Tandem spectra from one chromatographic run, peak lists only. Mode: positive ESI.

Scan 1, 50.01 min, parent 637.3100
637.311;417 | 581.249;1000 |
525.186;188 | 393.091;61

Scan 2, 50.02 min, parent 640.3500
584.259;1000 | 583.255;176 |
528.200;131 | 527.190;86 |
434.159;265 | 433.160;136 |
388.204;118 | 387.199;146 |
377.093;74 | 332.137;71

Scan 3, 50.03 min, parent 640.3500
623.321;1000 | 621.867;35 |
584.292;634 | 583.285;176 |
582.273;39 | 577.578;82 |
434.203;125 | 433.156;93 |
388.306;43 | 387.273;46

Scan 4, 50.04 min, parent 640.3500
623.398;1000 | 584.313;535 |
583.469;211 | 577.565;48 |
528.273;34 | 449.408;85 |
434.260;93 | 433.163;81 |
388.290;34 | 387.376;34

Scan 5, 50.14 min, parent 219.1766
203.179;871 | 202.131;122 |
201.199;412 | 163.088;751 |
159.096;216 | 149.135;319 |
147.091;128 | 141.046;1000 |
135.088;395 | 81.086;191

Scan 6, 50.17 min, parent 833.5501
592.271;219 | 546.265;46 |
498.229;219 | 486.228;277 |
380.186;107 | 219.177;812 |
213.093;129 | 163.113;1000 |
147.082;31 | 107.050;587

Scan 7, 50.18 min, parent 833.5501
704.314;301 | 649.133;32 |
648.245;847 | 592.256;1000

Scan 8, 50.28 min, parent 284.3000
267.293;1000 | 266.293;436 |
249.250;445 | 248.251;183 |
247.311;63 | 213.255;48 |
185.202;41 | 163.206;32 |
141.116;31 | 88.120;69

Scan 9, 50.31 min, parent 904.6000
887.802;717 | 887.060;544 |
778.317;342 | 774.841;245 |
630.723;302 | 623.228;239 |
621.419;236 | 620.302;203 |
605.788;1000 | 562.526;290

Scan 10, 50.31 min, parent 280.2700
280.267;977 | 263.240;1000 |
245.229;822 | 165.166;149 |
135.118;159 | 123.118;220 |
114.093;161 | 109.102;345 |
97.102;178 | 95.087;341

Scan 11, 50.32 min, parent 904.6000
887.773;523 | 886.673;335 |
782.721;167 | 633.784;152 |
623.458;199 | 611.572;173 |
607.602;154 | 605.682;1000 |
604.572;337 | 603.536;170

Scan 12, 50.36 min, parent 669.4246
624.326;1000 | 623.325;149 |
568.262;94 | 512.198;247 |
511.196;219 | 499.246;97 |
354.195;77 | 175.135;117 |
117.092;189 | 115.076;126

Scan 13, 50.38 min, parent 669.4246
652.276;186 | 624.377;1000 |
623.344;216 | 613.371;51 |
612.437;40 | 295.336;42

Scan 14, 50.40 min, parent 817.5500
235.172;44 | 220.179;87 |
219.176;1000 | 217.159;31 |
196.041;81 | 195.038;209 |
184.075;65 | 163.114;120 |
116.969;87 | 107.050;52

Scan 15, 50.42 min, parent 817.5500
800.602;538 | 799.435;214 |
772.710;493 | 744.634;150 |
688.473;344 | 632.299;386 |
576.345;483 | 220.167;488 |
219.133;1000 | 195.044;157

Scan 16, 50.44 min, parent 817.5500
800.587;370 | 799.610;161 |
772.663;424 | 744.572;232 |
688.552;354 | 632.312;320 |
576.262;534 | 220.158;476 |
219.115;1000 | 195.057;144

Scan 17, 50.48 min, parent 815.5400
798.478;294 | 797.302;43 |
780.612;115 | 770.582;402 |
579.532;36 | 552.379;96 |
233.193;38 | 219.134;1000 |
203.134;47 | 194.983;280

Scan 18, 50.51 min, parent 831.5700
813.689;33 | 796.448;209 |
775.473;269 | 740.326;110 |
684.370;41 | 572.249;65 |
516.213;57 | 231.130;1000 |
219.144;461

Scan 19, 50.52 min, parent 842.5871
825.872;611 | 825.032;1000 |
807.698;637 | 787.469;520 |
786.529;662 | 781.851;422 |
730.969;478 | 624.537;561 |
623.486;633 | 622.378;492

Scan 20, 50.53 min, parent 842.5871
825.018;406 | 824.181;776 |
807.523;707 | 787.379;636 |
786.388;1000 | 783.686;559 |
624.385;456 | 623.502;998 |
486.694;318 | 339.229;553

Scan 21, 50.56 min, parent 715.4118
715.412;1000 | 659.348;245 |
603.286;579 | 547.222;92

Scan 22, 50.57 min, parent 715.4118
659.435;1000 | 603.363;136

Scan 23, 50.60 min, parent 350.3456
333.309;364 | 332.270;40 |
315.272;114 | 305.288;47 |
294.291;32 | 266.227;33 |
265.258;71 | 240.216;39 |
198.160;36 | 86.100;1000

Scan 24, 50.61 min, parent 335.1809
317.309;86 | 305.263;42 |
281.226;68 | 279.112;1000 |
277.243;109 | 271.225;451 |
243.142;459 | 223.059;239 |
215.157;71 | 213.266;90

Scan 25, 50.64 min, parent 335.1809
317.352;94 | 281.095;91 |
279.092;1000 | 277.171;108 |
271.215;498 | 243.155;466 |
223.025;243 | 215.106;93 |
213.164;98 | 204.992;59

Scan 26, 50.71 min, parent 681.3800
664.588;91 | 663.440;90 |
662.744;41 | 646.260;57 |
625.445;59 | 622.368;1000 |
621.377;138 | 486.977;37 |
397.308;66 | 338.107;32

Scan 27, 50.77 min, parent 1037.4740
1019.660;657 | 1006.822;924 |
993.797;756 | 913.219;640 |
907.319;726 | 791.638;801 |
732.038;1000 | 695.404;861 |
659.601;631 | 417.410;678

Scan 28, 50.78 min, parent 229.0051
210.966;255 | 199.112;43 |
164.995;479 | 147.027;1000 |
83.069;63

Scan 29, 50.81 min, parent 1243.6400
1226.547;1000 | 1199.986;322 |
1114.947;366 | 1092.879;252 |
1049.780;376 | 950.644;385 |
741.537;380 | 622.203;349 |
621.442;910 | 510.261;315

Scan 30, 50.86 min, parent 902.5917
885.908;545 | 884.693;180 |
856.223;106 | 842.619;146 |
831.378;88 | 703.609;98 |
621.363;1000 | 603.723;846 |
526.403;122 | 316.275;99

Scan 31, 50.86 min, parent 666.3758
621.317;1000 | 565.254;149 |
509.190;430 | 453.127;80 |
433.159;66 | 335.180;106 |
279.117;100 | 271.208;72 |
223.054;46

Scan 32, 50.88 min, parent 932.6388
915.788;735 | 900.498;338 |
895.130;410 | 876.839;350 |
832.816;385 | 743.147;290 |
661.596;819 | 653.539;288 |
621.479;1000 | 609.432;299

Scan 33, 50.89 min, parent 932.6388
916.594;157 | 915.704;543 |
914.738;913 | 897.616;204 |
887.594;151 | 621.476;1000 |
549.790;153 | 453.312;184 |
312.373;184 | 219.914;164

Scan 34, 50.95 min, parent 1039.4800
1021.973;656 | 1020.727;278 |
1003.841;555 | 995.825;291 |
983.668;314 | 714.620;190 |
643.496;1000 | 622.730;244 |
419.496;431 | 351.351;202

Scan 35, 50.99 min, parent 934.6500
917.733;1000 | 916.852;404 |
689.777;182 | 663.751;284 |
661.703;180 | 655.492;299 |
635.740;139 | 623.381;165 |
622.437;109 | 549.713;177

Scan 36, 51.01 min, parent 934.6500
917.648;1000 | 916.649;208 |
899.815;120 | 878.735;118 |
861.747;84 | 728.311;87 |
695.770;89 | 663.707;188 |
661.957;106 | 655.400;181

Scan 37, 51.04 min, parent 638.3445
582.251;1000 | 581.249;164 |
576.252;84 | 526.189;241 |
525.189;121 | 510.181;81 |
509.180;154 | 469.006;68 |
337.037;67 | 95.989;73

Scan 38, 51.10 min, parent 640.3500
623.348;1000 | 622.316;110 |
585.254;31 | 584.264;307 |
583.250;109 | 434.153;103 |
433.180;116 | 388.270;36 |
387.134;52

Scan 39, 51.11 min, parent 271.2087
253.213;102 | 243.201;55 |
229.154;49 | 215.127;1000 |
201.237;98 | 187.139;76 |
159.021;469 | 158.079;106 |
121.153;69 | 71.083;60

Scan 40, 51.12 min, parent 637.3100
637.311;113 | 581.249;1000 |
525.186;446 | 469.123;61 |
393.091;257 | 337.027;120 |
147.118;33

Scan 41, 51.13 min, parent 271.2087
243.181;65 | 215.080;1000 |
201.189;72 | 199.202;73 |
187.196;111 | 159.056;411 |
158.169;126 | 131.104;52 |
117.158;132 | 89.108;59

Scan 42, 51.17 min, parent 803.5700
719.665;53 | 592.381;56 |
557.321;58 | 501.495;64 |
417.156;65 | 316.916;57 |
314.333;67 | 221.182;213 |
220.180;757 | 219.177;1000

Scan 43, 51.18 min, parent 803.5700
786.589;541 | 785.856;163 |
784.949;58 | 730.533;177 |
729.609;100 | 221.175;230 |
220.195;932 | 219.166;1000 |
204.136;85 | 203.136;64

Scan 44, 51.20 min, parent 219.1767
203.258;703 | 201.189;407 |
177.158;302 | 163.181;461 |
156.203;54 | 144.979;530 |
141.021;1000

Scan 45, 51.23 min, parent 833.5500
770.518;519 | 552.349;140 |
334.180;78 | 219.177;1000 |
205.160;82 | 184.075;147 |
163.113;96 | 97.066;41

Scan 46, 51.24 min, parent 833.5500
770.556;1000 | 760.531;52 |
742.568;36 | 714.467;117 |
704.417;90 | 658.442;41 |
648.184;60 | 592.372;38 |
552.351;186 | 219.121;71

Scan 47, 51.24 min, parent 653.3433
653.344;549 | 447.174;1000 |
417.163;227 | 391.111;528 |
383.202;385 | 353.191;676 |
323.180;269 | 245.096;501 |
241.065;202 | 117.011;601

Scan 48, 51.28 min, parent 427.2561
427.256;1000 | 297.068;109 |
295.088;78 | 281.072;199 |
279.093;131 | 265.077;237 |
229.004;304 | 213.009;131 |
210.993;111 | 197.014;118

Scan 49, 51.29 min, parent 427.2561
347.210;60 | 345.140;77 |
329.120;998 | 279.049;57 |
263.057;114 | 261.054;1000 |
247.045;975 | 194.990;94 |
178.997;652 | 164.964;59

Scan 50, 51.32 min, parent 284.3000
267.247;1000 | 266.319;251 |
256.292;37 | 249.261;600 |
248.314;109 | 247.310;46 |
229.091;132 | 158.194;43

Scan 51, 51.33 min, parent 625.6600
608.564;40 | 607.571;42 |
569.324;195 | 568.346;48 |
513.297;41 | 419.160;45 |
418.182;45 | 314.347;518 |
313.332;1000 | 312.340;498

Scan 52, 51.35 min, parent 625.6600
608.655;47 | 569.325;176 |
568.343;56 | 513.262;43 |
512.314;32 | 419.225;51 |
418.192;52 | 314.351;559 |
313.342;1000 | 312.342;533

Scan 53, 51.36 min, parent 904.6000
887.882;377 | 886.716;439 |
848.673;256 | 816.093;230 |
762.719;236 | 605.507;1000 |
603.749;394 | 579.848;265 |
284.302;240 | 283.219;216

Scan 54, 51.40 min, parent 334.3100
295.324;123 | 283.288;124 |
279.163;1000 | 278.238;100 |
277.240;242 | 271.231;79 |
243.238;231 | 223.035;299 |
182.153;67 | 152.163;121

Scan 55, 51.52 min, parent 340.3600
340.362;1000 | 323.302;480 |
322.311;258 | 305.296;198 |
304.314;122 | 284.356;37 |
268.270;92 | 267.303;24 |
242.293;19 | 123.086;78

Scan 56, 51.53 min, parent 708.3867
621.316;747 | 551.334;508 |
509.192;370 | 495.272;715 |
453.126;178 | 433.161;197 |
279.116;139 | 223.054;141 |
185.079;189 | 184.075;1000

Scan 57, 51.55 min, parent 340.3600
323.333;1000 | 322.351;944 |
305.313;501 | 304.314;404 |
286.354;101 | 285.290;83 |
284.270;51 | 269.322;58 |
125.054;57 | 123.150;145

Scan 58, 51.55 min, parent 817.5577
235.172;1000 | 219.177;993 |
217.161;680 | 184.075;38 |
163.113;188 | 161.098;58

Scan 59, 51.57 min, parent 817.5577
782.606;190 | 688.469;212 |
670.435;602 | 669.606;129 |
632.335;263 | 614.295;1000 |
576.297;234 | 235.174;116 |
219.151;685 | 217.138;728

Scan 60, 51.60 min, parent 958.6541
941.715;467 | 940.565;136 |
912.423;66 | 908.839;54 |
902.616;81 | 781.692;54 |
739.566;62 | 621.372;1000 |
598.009;52 | 565.526;60

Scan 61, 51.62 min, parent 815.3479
219.177;62 | 195.038;1000 |
184.075;206 | 116.969;602

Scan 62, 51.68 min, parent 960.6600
942.939;90 | 914.867;60 |
890.618;55 | 689.593;63 |
661.622;147 | 623.386;149 |
622.192;213 | 621.305;784 |
341.243;73 | 340.398;1000

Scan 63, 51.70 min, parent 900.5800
883.799;551 | 882.756;438 |
844.652;355 | 840.918;107 |
622.590;216 | 621.372;219 |
603.681;312 | 601.662;1000 |
570.620;120 | 539.339;123

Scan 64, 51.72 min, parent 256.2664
239.247;1000 | 238.267;835 |
200.245;564 | 196.146;272 |
181.191;270 | 180.107;276 |
130.169;226 | 112.142;172 |
85.120;575 | 67.943;159

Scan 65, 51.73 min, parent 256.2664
241.195;178 | 239.272;427 |
238.161;1000 | 228.912;144 |
228.284;298 | 220.114;113 |
201.161;130 | 200.179;286 |
199.088;166 | 116.119;213

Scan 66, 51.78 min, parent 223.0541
206.244;31 | 205.167;1000 |
183.018;59 | 165.101;39 |
159.037;396 | 143.113;278 |
141.174;128

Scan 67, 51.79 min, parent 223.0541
207.040;41 | 205.019;1000 |
195.099;34 | 183.076;82 |
176.935;32 | 159.082;518 |
157.083;74 | 143.162;212 |
141.003;203 | 131.086;37

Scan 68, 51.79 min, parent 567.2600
567.260;1000 | 511.196;215 |
510.195;68 | 455.133;118 |
379.100;241 | 378.099;226 |
377.096;115 | 280.119;74 |
224.058;79 | 223.053;124

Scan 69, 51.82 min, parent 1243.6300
623.454;528 | 622.456;1000 |
621.481;582 | 566.381;76

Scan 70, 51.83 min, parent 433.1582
433.159;1000 | 377.096;248 |
321.032;198 | 279.118;44 |
245.000;454 | 223.055;68 |
215.146;43 | 163.017;33 |
161.134;35 | 147.119;288

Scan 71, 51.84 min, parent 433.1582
377.099;1000 | 321.005;244 |
279.099;185 | 244.970;88 |
223.036;66 | 215.097;71

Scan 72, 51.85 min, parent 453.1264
453.129;239 | 397.065;312 |
297.129;54 | 279.118;72 |
241.065;330 | 224.058;73 |
223.055;1000 | 175.018;69 |
159.083;96 | 143.087;54

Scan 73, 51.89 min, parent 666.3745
621.317;1000 | 565.254;144 |
509.191;429 | 453.127;82 |
433.159;68 | 335.181;114 |
279.117;105 | 271.209;89 |
223.054;47 | 215.145;36

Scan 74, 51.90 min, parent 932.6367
915.688;79 | 914.867;117 |
897.557;69 | 752.545;72 |
744.521;59 | 726.276;109 |
719.592;84 | 629.595;65 |
621.462;1000 | 620.260;96

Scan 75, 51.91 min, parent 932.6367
915.719;252 | 914.478;118 |
901.297;107 | 900.624;133 |
897.729;153 | 860.586;153 |
778.745;106 | 659.643;107 |
621.370;1000 | 546.698;105

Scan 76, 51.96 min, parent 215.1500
197.127;188 | 187.106;192 |
159.058;1000 | 157.111;35 |
145.099;50

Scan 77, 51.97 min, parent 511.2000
511.197;1000 | 455.133;637 |
454.131;568 | 399.070;117 |
398.067;129 | 280.121;183 |
279.117;143 | 225.060;257 |
224.058;609 | 223.054;693

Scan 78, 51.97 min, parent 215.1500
197.129;166 | 187.176;146 |
159.141;1000 | 157.131;53 |
117.124;33

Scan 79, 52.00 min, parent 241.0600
223.054;665 | 213.070;410 |
171.093;202 | 161.098;326 |
159.082;186 | 147.022;828 |
143.087;1000 | 128.063;143

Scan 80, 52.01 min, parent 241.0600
224.223;32 | 223.017;1000 |
213.060;90 | 159.044;109 |
147.017;186 | 143.073;227

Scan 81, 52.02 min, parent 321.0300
303.350;607 | 241.155;228 |
227.108;67 | 223.070;1000 |
181.105;47 | 175.065;75 |
165.062;54 | 163.135;47 |
159.112;70 | 146.977;204

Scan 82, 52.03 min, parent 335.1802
283.139;83 | 280.114;1000 |
279.123;625 | 278.153;150 |
277.112;122 | 272.251;330 |
244.145;524 | 243.240;77 |
224.072;163 | 223.039;258

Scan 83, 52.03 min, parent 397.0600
397.065;1000 | 303.022;27 |
241.065;426 | 239.050;45 |
224.058;26 | 223.055;843 |
205.044;33 | 175.018;65 |
159.083;105 | 143.087;34

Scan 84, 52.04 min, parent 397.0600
397.060;107 | 379.297;79 |
325.257;137 | 240.993;133 |
238.993;39 | 223.032;1000 |
205.009;31 | 159.052;43

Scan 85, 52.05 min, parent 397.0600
379.314;77 | 325.268;133 |
241.031;151 | 239.024;43 |
223.010;1000 | 205.061;33 |
159.071;46

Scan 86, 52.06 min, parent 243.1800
228.147;165 | 225.066;263 |
211.122;100 | 187.143;1000 |
160.108;155 | 159.122;104 |
149.026;201 | 147.058;105 |
130.967;87 | 129.115;102

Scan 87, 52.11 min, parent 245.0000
229.156;167 | 203.245;132 |
189.241;311 | 175.134;401 |
162.990;1000 | 161.088;150 |
149.045;267 | 147.056;849 |
109.096;218 | 83.113;887

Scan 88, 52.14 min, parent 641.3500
624.324;1000 | 623.341;83 |
585.343;679 | 435.979;73 |
435.164;663 | 434.184;861 |
433.272;201 | 389.257;363 |
388.406;273 | 332.241;111

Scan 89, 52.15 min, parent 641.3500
624.516;1000 | 623.475;159 |
585.256;649 | 497.741;64 |
435.245;803 | 434.213;450 |
433.241;224 | 389.317;212 |
388.338;215 | 387.238;149

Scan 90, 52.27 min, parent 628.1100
581.892;126 | 436.350;137 |
341.308;1000 | 206.155;125 |
203.184;192 | 177.897;126 |
133.103;199 | 109.102;219 |
97.102;149 | 95.086;153

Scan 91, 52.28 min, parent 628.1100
611.554;51 | 572.344;44 |
571.393;131 | 342.288;150 |
341.341;1000 | 269.279;61 |
203.184;30

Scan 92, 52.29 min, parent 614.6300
606.314;391 | 605.523;399 |
601.742;185 | 598.198;212 |
597.511;705 | 596.742;433 |
558.218;1000 | 525.164;235 |
438.521;214 | 375.417;265

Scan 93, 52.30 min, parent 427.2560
427.256;1000 | 297.067;82 |
295.088;74 | 281.072;159 |
279.093;123 | 265.077;194 |
229.004;218 | 213.009;92 |
210.993;79 | 197.014;88

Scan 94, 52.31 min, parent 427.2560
347.168;76 | 345.139;79 |
329.095;937 | 277.001;80 |
263.109;106 | 261.020;987 |
247.042;1000 | 194.943;85 |
178.983;683 | 164.994;62

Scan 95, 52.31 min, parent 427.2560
347.119;64 | 345.174;65 |
329.135;1000 | 277.064;53 |
263.054;102 | 261.062;903 |
247.067;941 | 194.985;109 |
178.976;599 | 164.993;51

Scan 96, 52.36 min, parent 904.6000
859.199;232 | 826.653;230 |
771.590;1000 | 770.844;456 |
623.517;276 | 622.541;309 |
605.797;323 | 604.562;228 |
553.396;646 | 552.412;591

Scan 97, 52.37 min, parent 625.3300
625.329;1000 | 437.169;92 |
436.167;203 | 435.164;171 |
434.162;63 | 380.103;23 |
379.101;27 | 247.005;26 |
148.122;30 | 147.118;29

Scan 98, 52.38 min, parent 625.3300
569.336;103 | 568.338;257 |
512.236;174 | 511.270;105 |
437.188;175 | 436.185;874 |
435.202;1000 | 434.203;365 |
433.195;96 | 379.211;130

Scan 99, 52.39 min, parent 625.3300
569.426;141 | 568.302;262 |
512.233;176 | 511.216;101 |
437.171;182 | 436.182;834 |
435.195;1000 | 434.186;375 |
380.092;96 | 379.107;136

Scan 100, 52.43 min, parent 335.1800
317.314;39 | 281.111;70 |
279.115;1000 | 277.140;95 |
271.198;461 | 243.174;472 |
223.038;218 | 215.145;77 |
213.144;55 | 205.010;55

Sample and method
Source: Mus musculus
Acquired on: LTQ Orbitrap Velos
Preparation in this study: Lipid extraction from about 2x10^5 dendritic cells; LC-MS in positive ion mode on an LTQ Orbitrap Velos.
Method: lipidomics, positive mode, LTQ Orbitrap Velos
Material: dendritic cells
Time: 0 h
Treatment: untreated
Dataset: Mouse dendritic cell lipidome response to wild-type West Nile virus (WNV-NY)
